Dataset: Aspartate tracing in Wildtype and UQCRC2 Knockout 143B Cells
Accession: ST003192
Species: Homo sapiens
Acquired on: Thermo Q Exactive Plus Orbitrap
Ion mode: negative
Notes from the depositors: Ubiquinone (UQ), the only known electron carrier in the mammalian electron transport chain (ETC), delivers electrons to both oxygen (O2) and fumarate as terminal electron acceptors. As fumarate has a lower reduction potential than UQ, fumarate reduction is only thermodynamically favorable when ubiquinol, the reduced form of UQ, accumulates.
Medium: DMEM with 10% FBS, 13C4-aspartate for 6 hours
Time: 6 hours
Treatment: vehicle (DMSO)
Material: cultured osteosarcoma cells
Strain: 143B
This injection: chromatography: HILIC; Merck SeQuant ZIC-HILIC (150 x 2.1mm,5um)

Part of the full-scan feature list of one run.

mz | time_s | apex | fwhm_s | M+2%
94.036 | 6 | 4.9e5 | 6 | -
106.040 | 8 | 9.5e5 | 6 | -
107.035 | 8 | 2.2e5 | 6 | -
87.044 | 12 | 3.2e5 | 6 | -
106.040 | 15 | 1.0e6 | 6 | -
101.059 | 15 | 6.0e5 | 13 | -
94.036 | 15 | 4.9e5 | 13 | -
76.969 | 15 | 2.9e5 | 7 | -
107.035 | 15 | 2.2e5 | 6 | -
115.039 | 17 | 2.3e5 | 23 | -
93.033 | 18 | 6.6e6 | 4 | -
130.094 | 18 | 2.4e5 | 17 | -
128.034 | 21 | 3.4e5 | 52 | -
94.979 | 23 | 7.0e5 | 12 | -
76.969 | 23 | 2.8e5 | 7 | -
94.036 | 24 | 4.5e5 | 10 | -
116.078 | 24 | 2.3e5 | 52 | -
101.059 | 25 | 5.6e5 | 6 | -
141.091 | 25 | 3.1e5 | 105 | -
93.033 | 27 | 6.4e6 | 7 | -
129.054 | 27 | 3.1e5 | 55 | -
130.094 | 31 | 2.3e5 | 55 | -
101.059 | 33 | 5.2e5 | 7 | -
93.033 | 34 | 6.1e6 | 7 | -
135.944 | 36 | 2.8e5 | 28 | -
89.023 | 36 | 2.6e5 | 41 | -
116.927 | 37 | 4.3e5 | 20 | -
135.944 | 41 | 2.7e5 | 22 | -
166.053 | 43 | 1.8e6 | 20 | -
94.036 | 43 | 4.2e5 | 26 | -
76.969 | 43 | 2.8e5 | 9 | -
93.033 | 46 | 5.8e6 | 10 | -
166.053 | 47 | 1.9e6 | 12 | -
106.040 | 52 | 7.1e5 | 9 | -
83.024 | 52 | 2.4e5 | 7 | -
115.039 | 53 | 2.2e5 | 25 | -
101.059 | 56 | 4.7e5 | 10 | -
94.979 | 60 | 6.7e5 | 29 | -
116.927 | 63 | 3.5e5 | 4 | -
101.059 | 65 | 4.2e5 | 4 | -
76.969 | 69 | 2.8e5 | 22 | -
115.039 | 69 | 2.1e5 | 9 | -
101.059 | 71 | 4.9e5 | 6 | -
94.036 | 71 | 3.7e5 | 9 | -
166.053 | 72 | 1.9e6 | 23 | -
116.927 | 72 | 3.5e5 | 9 | -
135.944 | 72 | 2.3e5 | 10 | -
128.034 | 75 | 2.9e5 | 64 | -
89.023 | 76 | 2.7e5 | 68 | -
93.033 | 79 | 5.2e6 | 19 | -
885.550 | 85 | 1.2e6 | 9 | 19
883.535 | 85 | 7.1e5 | 7 | -
747.519 | 85 | 3.6e5 | 9 | -
857.519 | 85 | 2.5e5 | 7 | -
835.534 | 85 | 2.3e5 | 9 | -
836.544 | 85 | 2.3e5 | 9 | -
861.550 | 85 | 2.2e5 | 7 | -
834.529 | 85 | 2.0e5 | 9 | -
473.282 | 85 | 7.7e6 | 7 | 5
485.282 | 85 | 4.9e6 | 7 | 6
534.489 | 85 | 2.0e5 | 7 | -
339.199 | 87 | 3.3e6 | 16 | 4
94.036 | 87 | 3.7e5 | 51 | -
764.523 | 87 | 3.5e5 | 12 | -
748.527 | 87 | 3.2e5 | 13 | -
722.513 | 87 | 2.8e5 | 14 | -
536.505 | 87 | 5.9e5 | 8 | -
766.539 | 88 | 4.8e5 | 19 | 15
866.555 | 88 | 2.9e5 | 12 | -
325.184 | 90 | 5.2e6 | 22 | 4
868.571 | 90 | 4.8e5 | 16 | -
842.555 | 90 | 4.3e5 | 17 | -
792.539 | 91 | 7.0e5 | 20 | -
818.556 | 91 | 6.2e5 | 20 | -
844.571 | 91 | 4.4e5 | 17 | -
742.540 | 91 | 2.1e5 | 22 | -
374.244 | 91 | 7.7e5 | 19 | 3
311.168 | 92 | 5.9e6 | 20 | 4
870.587 | 92 | 3.1e5 | 22 | -
297.153 | 95 | 2.7e6 | 18 | -
265.148 | 96 | 5.0e5 | 26 | -
763.561 | 97 | 4.0e5 | 27 | -
166.053 | 98 | 1.2e6 | 7 | -
846.587 | 98 | 8.1e5 | 26 | -
820.571 | 100 | 2.0e6 | 26 | 16
794.554 | 100 | 3.7e5 | 27 | 14
673.481 | 100 | 2.3e5 | 26 | -
269.131 | 100 | 4.5e5 | 12 | -
228.204 | 101 | 5.5e5 | 16 | -
106.040 | 102 | 8.5e5 | 6 | -
101.059 | 102 | 4.7e5 | 58 | -
806.592 | 102 | 3.2e5 | 32 | -
107.035 | 102 | 2.7e5 | 6 | -
83.024 | 102 | 2.6e5 | 6 | -
130.094 | 102 | 2.4e5 | 242 | -
109.039 | 102 | 2.2e5 | 7 | -
93.033 | 104 | 5.3e6 | 4 | -
227.201 | 104 | 3.8e6 | 17 | -
166.053 | 104 | 1.4e6 | 9 | -
252.073 | 104 | 3.2e5 | 9 | -
